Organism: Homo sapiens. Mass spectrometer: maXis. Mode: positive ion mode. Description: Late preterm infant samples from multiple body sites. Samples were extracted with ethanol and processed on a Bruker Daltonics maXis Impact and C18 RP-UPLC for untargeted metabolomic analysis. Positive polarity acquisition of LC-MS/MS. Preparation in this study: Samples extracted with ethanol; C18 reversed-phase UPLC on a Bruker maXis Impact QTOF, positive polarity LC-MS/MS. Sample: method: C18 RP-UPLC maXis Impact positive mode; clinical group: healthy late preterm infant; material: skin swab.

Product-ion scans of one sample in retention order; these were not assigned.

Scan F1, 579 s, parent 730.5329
87.0450 <6%>
108.0872 <21%>
115.0781 <8%>
117.0916 <10%>
157.1224 <8%>
166.1293 <5%>
175.1354 <14%>
186.1262 <7%>
233.1796 <8%>
371.2427 <5%>
389.2621 <7%>
447.2977 <7%>
505.3392 <9%>
563.3861 <8%>
679.4757 <4%>
704.4626 <4%>
727.4816 <100%>
727.9818 <80%>
728.4826 <36%>
728.9854 <22%>

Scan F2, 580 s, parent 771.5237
99.0817 <6%>
115.0779 <20%>
117.0937 <20%>
157.1056 <15%>
175.1343 <11%>
233.1784 <10%>
255.1635 <6%>
313.2018 <9%>
331.2114 <9%>
371.2433 <6%>
387.2380 <10%>
389.2543 <22%>
390.2590 <6%>
445.2859 <8%>
447.3005 <22%>
448.2994 <8%>
503.3266 <11%>
505.3383 <24%>
561.3650 <10%>
563.3861 <20%>
619.4081 <7%>
621.4272 <16%>
622.4271 <6%>
677.4529 <7%>
679.4655 <15%>
680.4772 <6%>
737.5102 <14%>
771.5223 <100%>

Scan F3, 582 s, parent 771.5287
99.0844 <4%>
108.0849 <3%>
115.0753 <8%>
117.0919 <10%>
157.1230 <6%>
175.1343 <9%>
186.1270 <5%>
206.1423 <3%>
233.1789 <5%>
291.2273 <3%>
311.1883 <3%>
313.1988 <4%>
337.1116 <4%>
365.1418 <3%>
387.2411 <5%>
389.2586 <8%>
447.2937 <8%>
505.3429 <13%>
561.3651 <6%>
563.3879 <5%>
564.3844 <3%>
621.4249 <10%>
622.4249 <4%>
679.4668 <7%>
735.4932 <3%>
737.5098 <8%>
738.4949 <4%>
771.5243 <100%>

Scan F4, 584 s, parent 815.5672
99.0823 <1%>
157.1035 <2%>
175.1361 <1%>
233.1757 <1%>
244.1679 <1%>
313.2010 <1%>
331.2165 <1%>
337.1066 <2%>
389.2536 <1%>
447.2967 <2%>
505.3435 <1%>
563.3856 <2%>
564.3969 <1%>
621.4332 <1%>
679.4664 <1%>
737.5058 <1%>
795.5592 <1%>
815.5699 <100%>

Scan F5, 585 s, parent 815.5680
117.0921 <1%>
175.1350 <1%>
186.1254 <1%>
337.1101 <1%>
338.1128 <1%>
389.2580 <1%>
447.3017 <2%>
505.3397 <2%>
563.3829 <2%>
621.4276 <1%>
622.4389 <1%>
679.4649 <1%>
737.5108 <1%>
738.5086 <1%>
795.5482 <1%>
796.5580 <1%>
815.5687 <100%>

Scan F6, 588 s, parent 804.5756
99.0816 <21%>
115.0767 <37%>
117.0921 <67%>
157.1053 <31%>
157.1220 <27%>
175.1348 <68%>
186.1263 <50%>
233.1755 <35%>
313.1995 <22%>
331.2133 <27%>
387.2401 <20%>
389.2551 <85%>
447.2982 <97%>
448.2985 <25%>
503.3233 <27%>
505.3401 <100%>
506.3434 <27%>
561.3656 <23%>
563.3840 <76%>
619.4086 <20%>
621.4255 <83%>
622.4317 <25%>
679.4678 <57%>
680.4734 <23%>
737.5081 <51%>
738.5132 <22%>
795.5501 <45%>
801.0500 <19%>

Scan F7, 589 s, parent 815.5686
117.0941 <1%>
157.1052 <1%>
175.1351 <1%>
186.1250 <1%>
215.1454 <1%>
337.1083 <1%>
389.2569 <2%>
447.2990 <2%>
448.2999 <1%>
505.3340 <1%>
506.3475 <1%>
561.3641 <1%>
563.3819 <1%>
621.4227 <2%>
622.4305 <1%>
679.4680 <1%>
737.5134 <1%>
795.5543 <1%>
815.5683 <100%>

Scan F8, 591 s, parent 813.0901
99.0817 <25%>
115.0725 <34%>
117.0935 <74%>
215.1475 <56%>
313.2054 <29%>
331.2131 <32%>
337.1060 <85%>
387.2398 <40%>
389.2545 <57%>
445.2814 <39%>
447.2986 <100%>
503.3234 <27%>
505.3423 <62%>
506.3487 <34%>
561.3684 <28%>
563.3485 <43%>
563.3868 <99%>
564.3759 <27%>
621.4202 <55%>
622.4288 <39%>
677.4527 <29%>
679.4685 <57%>
737.5147 <79%>
738.5319 <36%>
795.5459 <36%>

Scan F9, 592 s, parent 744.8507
117.0926 <5%>
193.7765 <4%>
261.1382 <4%>
337.1121 <5%>
351.2282 <5%>
409.2708 <4%>
438.2910 <6%>
467.3086 <4%>
525.3527 <4%>
533.3394 <4%>
554.3785 <3%>
737.4971 <3%>
744.8529 <100%>

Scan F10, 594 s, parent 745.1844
117.0948 <3%>
157.1212 <2%>
175.1358 <2%>
186.1241 <5%>
380.2466 <4%>
389.2487 <2%>
438.7924 <3%>
439.3051 <2%>
447.3018 <3%>
467.3092 <2%>
496.8306 <3%>
505.3455 <3%>
525.3616 <4%>
737.5071 <3%>
738.5071 <2%>
745.1835 <100%>

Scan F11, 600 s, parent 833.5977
115.0764 <49%>
117.0916 <97%>
157.1080 <37%>
157.1231 <46%>
175.1346 <65%>
186.1255 <48%>
233.1783 <42%>
313.2028 <36%>
331.2123 <32%>
389.2545 <94%>
445.2809 <29%>
447.2987 <76%>
448.3005 <24%>
505.3382 <100%>
506.3456 <25%>
561.3704 <25%>
563.3818 <85%>
564.3851 <24%>
621.4246 <91%>
622.4311 <36%>
679.4686 <82%>
680.4700 <32%>
737.5096 <62%>
738.5127 <38%>
795.5507 <57%>
796.5577 <28%>
830.0673 <40%>
830.5677 <25%>

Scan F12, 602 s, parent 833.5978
99.0821 <21%>
115.0766 <58%>
117.0920 <80%>
157.1066 <44%>
175.1344 <88%>
186.1257 <49%>
233.1768 <40%>
313.2025 <26%>
331.2132 <33%>
389.2525 <99%>
390.2581 <21%>
445.2808 <24%>
447.2973 <98%>
503.3269 <20%>
505.3395 <69%>
506.3427 <31%>
563.3820 <100%>
564.3848 <30%>
619.4059 <22%>
621.4224 <85%>
679.4656 <71%>
680.4661 <20%>
737.5098 <62%>
738.5092 <25%>
795.5538 <43%>
829.5569 <19%>
830.0645 <52%>
830.5686 <47%>

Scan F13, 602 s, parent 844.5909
99.0822 <1%>
115.0761 <1%>
117.0919 <2%>
157.1062 <1%>
175.1300 <1%>
186.1245 <1%>
331.2159 <1%>
337.1040 <1%>
389.2511 <1%>
445.2792 <1%>
447.2971 <2%>
505.3448 <2%>
506.3419 <1%>
563.3847 <2%>
564.3859 <1%>
621.4177 <1%>
622.4295 <1%>
679.4713 <2%>
737.5051 <1%>
795.5555 <1%>
844.5903 <100%>

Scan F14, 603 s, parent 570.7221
174.0744 <9%>
175.0701 <4%>
203.0948 <6%>
204.0919 <4%>
209.0301 <4%>
231.0473 <2%>
232.1102 <4%>
249.0670 <5%>
261.1401 <3%>
365.1542 <3%>
405.1776 <3%>
563.3812 <3%>
570.7228 <100%>

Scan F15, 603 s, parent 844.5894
99.0750 <1%>
117.0928 <2%>
157.1054 <1%>
186.1245 <2%>
233.1790 <1%>
389.2556 <2%>
445.2823 <1%>
447.2992 <3%>
505.3424 <1%>
561.3649 <1%>
563.3884 <3%>
564.3864 <1%>
621.4283 <2%>
622.4275 <1%>
679.4601 <2%>
737.5070 <2%>
738.5184 <1%>
842.5795 <1%>
843.0586 <1%>
844.5891 <100%>

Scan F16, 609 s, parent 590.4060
117.0920 <2%>
174.0722 <3%>
175.0907 <3%>
203.0958 <3%>
204.0893 <3%>
249.0594 <2%>
310.3141 <2%>
590.4048 <100%>

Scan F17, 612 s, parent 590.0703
117.0922 <1%>
155.0821 <1%>
174.0726 <2%>
175.0706 <1%>
203.0987 <2%>
204.0955 <1%>
232.1152 <1%>
233.1127 <1%>
247.0523 <1%>
249.0680 <2%>
251.0593 <1%>
261.1363 <2%>
262.1378 <1%>
290.1576 <1%>
307.1063 <1%>
447.2946 <1%>
467.3071 <1%>
481.2297 <2%>
505.3272 <1%>
539.2811 <1%>
541.2786 <1%>
559.0164 <1%>
563.3771 <1%>
583.3879 <1%>
590.0703 <100%>

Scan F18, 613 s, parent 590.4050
99.0825 <2%>
115.0760 <1%>
117.0940 <2%>
155.0792 <1%>
174.0717 <2%>
175.0735 <3%>
203.0935 <3%>
204.0945 <1%>
209.0318 <1%>
232.1210 <3%>
233.1120 <2%>
249.0622 <1%>
262.1346 <1%>
290.1588 <1%>
331.2108 <2%>
389.2526 <2%>
447.2946 <2%>
505.3415 <2%>
561.3727 <1%>
563.3809 <3%>
590.4058 <100%>

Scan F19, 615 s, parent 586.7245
99.0829 <42%>
117.0914 <40%>
155.0779 <81%>
174.0731 <58%>
175.0727 <63%>
175.1384 <46%>
203.0937 <62%>
204.0943 <61%>
232.1152 <100%>
249.0684 <58%>
331.2051 <37%>
380.2464 <86%>
389.2541 <100%>
390.2599 <50%>
409.2692 <43%>
409.7698 <49%>
438.2884 <73%>
438.7928 <31%>
447.2936 <87%>
448.3033 <44%>
467.3128 <32%>
467.8149 <46%>
496.3352 <43%>
496.8377 <46%>
505.3423 <44%>
555.3798 <38%>
558.0240 <77%>
583.3986 <32%>

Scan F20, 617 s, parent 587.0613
87.0455 <51%>
115.0771 <51%>
117.0906 <47%>
157.1240 <38%>
174.0737 <75%>
175.0668 <53%>
203.0945 <75%>
232.1168 <79%>
249.0643 <68%>
251.0583 <59%>
261.1294 <44%>
351.7330 <45%>
423.1976 <49%>
438.2900 <40%>
438.7958 <49%>
439.2969 <45%>
447.2917 <97%>
505.3392 <47%>
558.0173 <100%>
563.3889 <44%>

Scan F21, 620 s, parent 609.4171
155.0800 <3%>
261.1349 <3%>
609.4153 <100%>

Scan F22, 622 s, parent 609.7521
117.0981 <2%>
155.0765 <1%>
174.0707 <2%>
175.0701 <2%>
203.0950 <2%>
232.1136 <2%>
261.1349 <1%>
371.2501 <1%>
409.2706 <1%>
447.3033 <1%>
503.3214 <1%>
505.3424 <2%>
539.2814 <1%>
561.3669 <1%>
563.3770 <2%>
609.7509 <100%>

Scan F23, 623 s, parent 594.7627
59.0535 <18%>
81.0318 <14%>
87.0456 <53%>
99.0828 <32%>
108.0876 <100%>
115.0758 <49%>
117.0920 <85%>
137.1072 <43%>
157.1224 <42%>
166.1273 <30%>
175.1334 <57%>
186.1265 <23%>
195.1509 <23%>
233.1760 <41%>
313.1989 <14%>
331.2121 <22%>
371.2422 <18%>
387.2392 <21%>
389.2541 <64%>
390.2627 <13%>
429.2824 <14%>
445.2771 <15%>
447.2974 <88%>
448.3019 <13%>
487.3290 <15%>
505.3378 <50%>
506.3457 <14%>
563.3826 <47%>

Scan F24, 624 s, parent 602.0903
115.0766 <32%>
117.0921 <75%>
175.1345 <44%>
186.1271 <30%>
233.1754 <26%>
313.1982 <36%>
331.2123 <30%>
342.2234 <32%>
351.2264 <52%>
351.7278 <25%>
371.2420 <34%>
380.2503 <82%>
380.7530 <31%>
389.2532 <62%>
409.2707 <86%>
409.7722 <45%>
438.2919 <100%>
438.7952 <40%>
447.2998 <96%>
448.2993 <25%>
467.3122 <69%>
467.8143 <33%>
487.3279 <25%>
496.3335 <47%>
496.8291 <31%>
505.3394 <80%>
525.3547 <30%>
563.3822 <34%>

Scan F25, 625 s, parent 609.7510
59.0537 <1%>
117.0936 <2%>
154.0568 <1%>
174.0737 <2%>
175.0723 <1%>
175.1367 <1%>
203.0945 <2%>
232.1133 <2%>
233.1131 <1%>
249.0656 <1%>
261.1389 <1%>
307.1104 <1%>
313.1965 <1%>
328.1781 <1%>
365.1493 <1%>
380.2494 <1%>
389.2538 <2%>
390.2615 <1%>
409.2673 <1%>
447.2917 <2%>
467.3068 <2%>
467.8133 <1%>
505.3307 <2%>
525.8614 <1%>
539.2756 <1%>
545.3741 <1%>
563.3896 <2%>
609.7504 <100%>

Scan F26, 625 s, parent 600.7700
115.0773 <25%>
117.0905 <53%>
157.1040 <19%>
175.1348 <25%>
186.1252 <22%>
313.2008 <33%>
331.2133 <35%>
342.2234 <26%>
351.2280 <48%>
371.2444 <45%>
380.2511 <69%>
380.7494 <26%>
389.2552 <77%>
409.2716 <100%>
409.7737 <33%>
429.2835 <24%>
438.2919 <82%>
438.7937 <47%>
447.2966 <88%>
448.2955 <25%>
467.3120 <85%>
467.8145 <39%>
496.3332 <45%>
496.8381 <25%>
503.3224 <20%>
505.3409 <62%>
525.3571 <33%>
563.3785 <42%>

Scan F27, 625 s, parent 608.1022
117.0931 <52%>
155.0824 <52%>
174.0760 <67%>
175.0717 <57%>
186.1241 <31%>
203.0939 <80%>
232.1146 <100%>
233.1170 <35%>
234.1121 <25%>
249.0622 <49%>
261.1407 <65%>
290.1585 <32%>
331.2117 <24%>
389.2517 <27%>
438.2953 <37%>
438.8049 <32%>
447.3028 <47%>
448.2922 <31%>
467.3145 <44%>
481.2379 <43%>
503.3175 <25%>
505.3390 <44%>
506.3428 <31%>
563.3726 <56%>
597.3177 <36%>
605.4387 <27%>

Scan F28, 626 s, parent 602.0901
117.0918 <45%>
174.0743 <24%>
175.1328 <27%>
186.1246 <27%>
313.1985 <45%>
331.2115 <21%>
342.2231 <26%>
351.2276 <54%>
371.2429 <45%>
380.2500 <72%>
380.7527 <32%>
389.2532 <100%>
390.2588 <31%>
409.2709 <95%>
409.7718 <47%>
429.2807 <20%>
438.2903 <90%>
438.7942 <45%>
447.2974 <100%>
448.2990 <32%>
467.3127 <65%>
467.8156 <34%>
496.3351 <47%>
496.8363 <46%>
505.3375 <59%>
525.3519 <43%>
554.3760 <24%>
563.3794 <42%>

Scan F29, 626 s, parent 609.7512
108.0871 <1%>
115.0777 <1%>
117.0922 <2%>
155.0780 <1%>
157.1040 <1%>
174.0748 <1%>
175.0704 <2%>
175.1346 <2%>
203.0918 <1%>
204.0905 <2%>
209.0324 <1%>
232.1190 <1%>
249.0591 <1%>
262.1347 <1%>
331.2122 <1%>
371.2497 <1%>
380.7568 <1%>
389.2566 <2%>
409.2712 <2%>
438.2914 <1%>
447.2973 <3%>
467.3142 <1%>
481.2316 <1%>
496.3340 <1%>
505.3380 <1%>
525.3547 <1%>
563.3821 <2%>
609.7509 <100%>

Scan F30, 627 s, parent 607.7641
117.0915 <58%>
155.0793 <37%>
174.0750 <79%>
175.1334 <21%>
203.0944 <100%>
204.0915 <20%>
232.1139 <58%>
233.1116 <35%>
249.0645 <38%>
262.1323 <34%>
290.1574 <39%>
351.7371 <22%>
389.2480 <33%>
390.2559 <25%>
423.1967 <20%>
438.2929 <35%>
438.7932 <22%>
447.2987 <47%>
467.3091 <37%>
467.8125 <21%>
496.3406 <33%>
505.3400 <47%>
506.3403 <40%>
525.3523 <25%>
539.2776 <27%>
563.3827 <54%>
597.3260 <24%>
599.3176 <25%>

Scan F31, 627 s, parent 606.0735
115.0766 <26%>
117.0927 <57%>
155.0801 <28%>
174.0730 <52%>
175.0719 <33%>
175.1317 <52%>
203.0955 <26%>
204.0906 <25%>
232.1153 <45%>
249.0598 <26%>
313.2011 <36%>
331.2166 <38%>
351.7307 <31%>
380.2494 <50%>
380.7531 <34%>
389.2544 <80%>
409.2688 <43%>
409.7728 <37%>
438.2892 <42%>
438.7915 <30%>
447.2967 <100%>
467.3122 <43%>
467.8123 <42%>
496.3352 <43%>
505.3398 <43%>
506.3426 <46%>
525.8582 <26%>
563.3784 <40%>

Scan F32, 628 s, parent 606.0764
117.0930 <41%>
174.0747 <68%>
175.1346 <41%>
203.0939 <48%>
204.0921 <34%>
232.1147 <63%>
249.0674 <31%>
261.1354 <49%>
313.2008 <30%>
351.2298 <54%>
365.1451 <30%>
380.2513 <57%>
380.7519 <62%>
389.2535 <90%>
390.2654 <35%>
409.2706 <87%>
409.7726 <76%>
438.2904 <100%>
438.7971 <63%>
439.2898 <40%>
447.2980 <98%>
448.2957 <37%>
467.3170 <38%>
467.8180 <54%>
468.3051 <32%>
496.8308 <53%>
505.3412 <77%>
563.3823 <41%>

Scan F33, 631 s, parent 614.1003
81.0291 <20%>
87.0428 <19%>
108.0856 <52%>
115.0764 <36%>
117.0919 <70%>
166.1303 <22%>
175.1348 <28%>
232.1174 <23%>
249.0711 <23%>
331.2208 <37%>
365.1434 <31%>
389.2643 <28%>
447.2921 <34%>
505.3416 <21%>
563.3759 <21%>
610.4211 <77%>
610.7520 <100%>
611.0887 <20%>
611.3854 <28%>

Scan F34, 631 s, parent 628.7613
232.1153 <7%>
286.8882 <9%>
438.2912 <4%>
628.7622 <100%>

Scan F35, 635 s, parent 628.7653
99.0817 <1%>
115.0783 <1%>
117.0874 <1%>
155.0778 <2%>
174.0758 <2%>
203.0939 <2%>
232.1158 <3%>
233.1778 <1%>
261.1354 <1%>
286.8872 <2%>
313.1975 <1%>
351.2274 <2%>
380.2470 <3%>
389.2565 <1%>
400.2682 <1%>
409.2703 <2%>
438.2910 <3%>
438.7888 <1%>
447.2930 <2%>
467.3172 <2%>
467.8146 <1%>
496.3324 <2%>
505.3448 <2%>
539.2816 <2%>
563.3831 <2%>
621.4283 <3%>
622.4340 <1%>
628.7635 <100%>

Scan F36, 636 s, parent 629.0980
117.0913 <2%>
155.0786 <1%>
174.0723 <2%>
203.0947 <1%>
204.0921 <1%>
232.1122 <1%>
313.2011 <2%>
331.2051 <1%>
351.2291 <1%>
371.2437 <1%>
380.2501 <1%>
387.2385 <1%>
389.2599 <1%>
390.2516 <1%>
409.2748 <3%>
438.2889 <1%>
438.7786 <1%>
447.2981 <2%>
467.3118 <1%>
467.8192 <1%>
496.3373 <2%>
496.8420 <1%>
505.3378 <2%>
525.3611 <1%>
563.3813 <3%>
621.4235 <2%>
622.4233 <1%>
629.0986 <100%>

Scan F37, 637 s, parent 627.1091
115.0772 <5%>
117.0894 <8%>
155.0803 <5%>
174.0730 <11%>
175.0723 <8%>
203.0922 <12%>
232.1168 <13%>
249.0638 <6%>
261.1318 <11%>
290.1623 <6%>
380.2488 <9%>
389.2522 <9%>
409.2659 <11%>
438.2893 <13%>
438.7938 <6%>
447.2890 <12%>
467.3130 <8%>
480.0013 <6%>
496.3317 <5%>
505.3422 <12%>
525.8540 <5%>
542.0161 <9%>
563.3825 <7%>
621.4183 <8%>
623.0324 <7%>
624.0367 <100%>
624.3960 <9%>
625.0354 <9%>

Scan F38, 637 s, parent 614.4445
79.0661 <17%>
81.0320 <10%>
87.0460 <31%>
99.0808 <33%>
101.0974 <12%>
108.0874 <100%>
115.0760 <39%>
117.0914 <67%>
137.1064 <47%>
157.1229 <47%>
166.1293 <20%>
175.1345 <45%>
186.1254 <11%>
195.1498 <20%>
233.1764 <26%>
255.1601 <10%>
291.2212 <17%>
313.1987 <11%>
331.2126 <26%>
371.2383 <10%>
389.2516 <44%>
447.2979 <44%>
487.3321 <17%>
505.3375 <43%>
506.3430 <12%>
561.3677 <12%>
563.3829 <38%>
564.3892 <13%>

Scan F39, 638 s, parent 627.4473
117.0914 <11%>
155.0798 <12%>
174.0715 <13%>
175.0710 <14%>
175.1326 <8%>
203.0939 <11%>
204.0923 <11%>
232.1147 <13%>
249.0660 <9%>
261.1364 <17%>
290.1561 <9%>
313.2005 <14%>
331.2095 <9%>
380.2516 <9%>
380.7520 <8%>
389.2523 <14%>
409.7701 <10%>
447.2983 <23%>
467.3101 <17%>
496.3351 <11%>
505.3351 <20%>
525.3552 <8%>
542.0183 <8%>
563.3769 <13%>
621.4235 <15%>
624.0390 <100%>
624.3812 <8%>
625.0325 <14%>

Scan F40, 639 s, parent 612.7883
87.0455 <31%>
99.0816 <37%>
108.0869 <100%>
115.0762 <35%>
117.0917 <62%>
137.1064 <40%>
157.1227 <52%>
166.1294 <25%>
175.1352 <49%>
186.1270 <13%>
195.1478 <13%>
215.1489 <11%>
233.1765 <33%>
255.1588 <12%>
291.2216 <10%>
313.1965 <12%>
331.2126 <16%>
371.2406 <9%>
389.2547 <53%>
447.2971 <53%>
448.2957 <18%>
505.3369 <45%>
506.3386 <9%>
561.3720 <9%>
563.3815 <36%>
564.3862 <16%>
609.4122 <10%>
609.7501 <16%>

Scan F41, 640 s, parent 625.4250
331.9540 <1%>
393.9727 <2%>
413.9792 <2%>
415.9730 <2%>
455.9902 <2%>
475.9989 <2%>
477.9948 <4%>
540.0093 <11%>
541.0110 <2%>
558.0202 <4%>
622.0334 <100%>
623.0356 <26%>

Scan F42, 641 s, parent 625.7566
155.0797 <2%>
174.0731 <3%>
203.0934 <2%>
232.1154 <2%>
289.9448 <2%>
331.9561 <3%>
351.9593 <2%>
389.2542 <3%>
393.9746 <5%>
409.2721 <2%>
413.9776 <3%>
415.9755 <3%>
438.2916 <2%>
447.2979 <3%>
455.9923 <4%>
467.3097 <2%>
475.9997 <4%>
477.0020 <2%>
477.9953 <7%>
478.9963 <3%>
540.0090 <16%>
541.0129 <6%>
558.0217 <6%>
563.3811 <2%>
621.4288 <2%>
622.0338 <95%>
623.0364 <100%>
624.0375 <17%>

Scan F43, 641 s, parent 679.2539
288.8813 <8%>
290.8789 <3%>
337.1064 <38%>
338.1096 <11%>
365.1380 <100%>
366.1402 <22%>
677.4117 <11%>

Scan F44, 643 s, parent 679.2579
337.1064 <46%>
338.1124 <11%>
339.1131 <3%>
365.0713 <3%>
365.1389 <100%>
366.1386 <22%>
367.1436 <6%>
677.4182 <11%>

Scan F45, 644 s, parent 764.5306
438.2933 <6%>
737.5184 <7%>
764.5341 <100%>

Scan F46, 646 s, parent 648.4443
115.0781 <3%>
117.0918 <5%>
337.1076 <57%>
338.1154 <5%>
409.2727 <3%>
467.3081 <3%>
505.3409 <3%>
561.3591 <2%>
621.4153 <3%>
648.4424 <100%>

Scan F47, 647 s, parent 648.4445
117.0924 <2%>
155.0805 <2%>
175.1303 <2%>
233.1165 <1%>
337.0419 <1%>
337.1065 <33%>
338.1118 <3%>
389.2513 <2%>
409.2669 <2%>
429.2712 <1%>
438.2903 <3%>
438.7918 <2%>
445.2783 <2%>
447.2975 <3%>
467.3069 <4%>
467.8140 <2%>
496.3410 <2%>
496.8394 <1%>
505.3341 <3%>
554.3737 <1%>
563.3762 <4%>
583.3966 <1%>
621.4217 <1%>
648.4448 <100%>

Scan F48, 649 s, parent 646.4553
174.0746 <26%>
175.1359 <31%>
203.0932 <35%>
204.0936 <22%>
232.1124 <27%>
233.1777 <29%>
249.0643 <24%>
261.1331 <21%>
313.2035 <22%>
331.2106 <37%>
337.1049 <100%>
371.2419 <23%>
380.2437 <34%>
389.2595 <36%>
409.2743 <34%>
409.7766 <26%>
438.2933 <36%>
447.2976 <56%>
448.3018 <22%>
467.3104 <44%>
496.3304 <20%>
505.3395 <44%>
506.3345 <25%>
525.3523 <25%>
554.3699 <21%>
563.3827 <41%>
564.3837 <20%>
621.4225 <53%>

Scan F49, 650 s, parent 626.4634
87.0440 <1%>
99.0814 <2%>
108.0857 <2%>
115.0752 <5%>
117.0927 <5%>
157.1247 <2%>
175.1339 <3%>
233.1750 <2%>
331.9555 <1%>
332.9637 <1%>
393.9719 <2%>
394.9786 <1%>
415.9758 <2%>
456.9914 <1%>
475.9959 <2%>
477.0002 <3%>
477.9844 <3%>
478.9991 <3%>
540.0034 <2%>
541.0134 <9%>
542.0150 <3%>
559.0281 <3%>
621.4193 <1%>
622.0312 <5%>
623.0362 <100%>
623.3793 <5%>
624.0372 <26%>
624.3884 <1%>

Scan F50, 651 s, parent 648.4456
115.0752 <1%>
117.0922 <2%>
157.1035 <1%>
174.0738 <1%>
175.1343 <2%>
233.1080 <1%>
262.1339 <1%>
313.2001 <1%>
337.1066 <8%>
338.1111 <1%>
342.2175 <1%>
351.2296 <1%>
380.2477 <2%>
389.2555 <2%>
409.2667 <2%>
409.7708 <1%>
438.2883 <2%>
438.7910 <1%>
447.2983 <3%>
448.2943 <1%>
467.3158 <3%>
467.8109 <1%>
496.3362 <1%>
505.3395 <3%>
525.3487 <1%>
563.3766 <2%>
621.4243 <2%>
648.4448 <100%>

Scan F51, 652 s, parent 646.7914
117.0917 <65%>
157.1086 <26%>
174.0718 <54%>
203.0943 <44%>
232.1132 <38%>
233.1752 <33%>
261.1337 <35%>
331.2133 <25%>
337.1072 <74%>
380.2480 <70%>
380.7447 <39%>
389.2520 <73%>
409.2686 <76%>
409.7755 <42%>
438.2909 <64%>
438.7895 <37%>
439.2868 <28%>
447.2928 <99%>
467.3145 <82%>
467.8148 <44%>
496.3277 <38%>
496.8433 <29%>
505.3372 <65%>
506.3408 <32%>
563.3788 <63%>
564.3891 <25%>
583.3947 <26%>
621.4201 <100%>
